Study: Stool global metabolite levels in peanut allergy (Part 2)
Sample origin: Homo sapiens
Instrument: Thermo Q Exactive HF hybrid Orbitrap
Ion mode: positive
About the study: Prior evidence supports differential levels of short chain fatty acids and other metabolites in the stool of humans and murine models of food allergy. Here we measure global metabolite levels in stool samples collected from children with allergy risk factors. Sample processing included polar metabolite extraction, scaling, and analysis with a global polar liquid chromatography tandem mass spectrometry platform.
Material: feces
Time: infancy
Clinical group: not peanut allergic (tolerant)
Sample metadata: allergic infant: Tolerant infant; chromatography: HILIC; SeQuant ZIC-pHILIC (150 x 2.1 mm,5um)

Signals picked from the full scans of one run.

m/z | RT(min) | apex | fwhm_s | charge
100.0887 | 4.23 | 3.5e5 | 18 | -
100.0629 | 4.23 | 3.3e5 | 15 | -
236.0931 | 4.23 | 1.5e5 | 11 | -
100.1143 | 4.25 | 2.6e5 | 12 | -
211.1083 | 4.25 | 2.0e5 | 13 | -
273.1676 | 4.25 | 1.8e5 | 28 | -
323.1615 | 4.25 | 1.7e5 | 50 | -
96.2179 | 4.25 | 1.3e5 | 17 | -
158.0814 | 4.25 | 8.5e4 | 20 | -
259.1661 | 4.27 | 2.6e5 | 22 | -
213.0917 | 4.27 | 2.5e5 | 9 | -
163.1334 | 4.27 | 2.3e5 | 9 | -
232.1542 | 4.27 | 1.7e5 | 20 | -
100.3892 | 4.27 | 1.4e5 | 20 | -
96.2240 | 4.27 | 1.2e5 | 26 | -
86.3619 | 4.27 | 9.2e4 | 24 | -
115.0505 | 4.27 | 8.6e4 | 19 | -
77.9428 | 4.27 | 8.4e4 | 23 | -
194.1035 | 4.29 | 4.3e5 | 15 | -
184.0970 | 4.29 | 2.0e5 | 11 | -
201.1593 | 4.29 | 1.8e5 | 17 | -
188.0916 | 4.29 | 1.7e5 | 10 | -
77.9369 | 4.29 | 1.4e5 | 5 | -
203.1394 | 4.31 | 5.5e5 | 11 | -
174.0553 | 4.31 | 5.1e5 | 22 | -
129.0662 | 4.31 | 4.5e5 | 11 | -
122.0582 | 4.31 | 3.4e5 | 4 | -
256.0737 | 4.31 | 2.2e5 | 16 | -
90.0556 | 4.31 | 2.2e5 | 6 | -
167.0818 | 4.31 | 2.1e5 | 12 | -
264.1438 | 4.31 | 2.1e5 | 10 | -
191.0534 | 4.31 | 1.5e5 | 9 | -
238.1277 | 4.31 | 1.5e5 | 36 | -
218.1024 | 4.31 | 1.4e5 | 9 | -
220.1540 | 4.31 | 1.4e5 | 9 | -
105.0427 | 4.31 | 1.3e5 | 4 | -
479.1358 | 4.31 | 1.3e5 | 25 | -
134.0815 | 4.31 | 1.2e5 | 13 | -
206.1381 | 4.33 | 5.9e5 | 14 | -
377.1035 | 4.33 | 3.8e5 | 24 | -
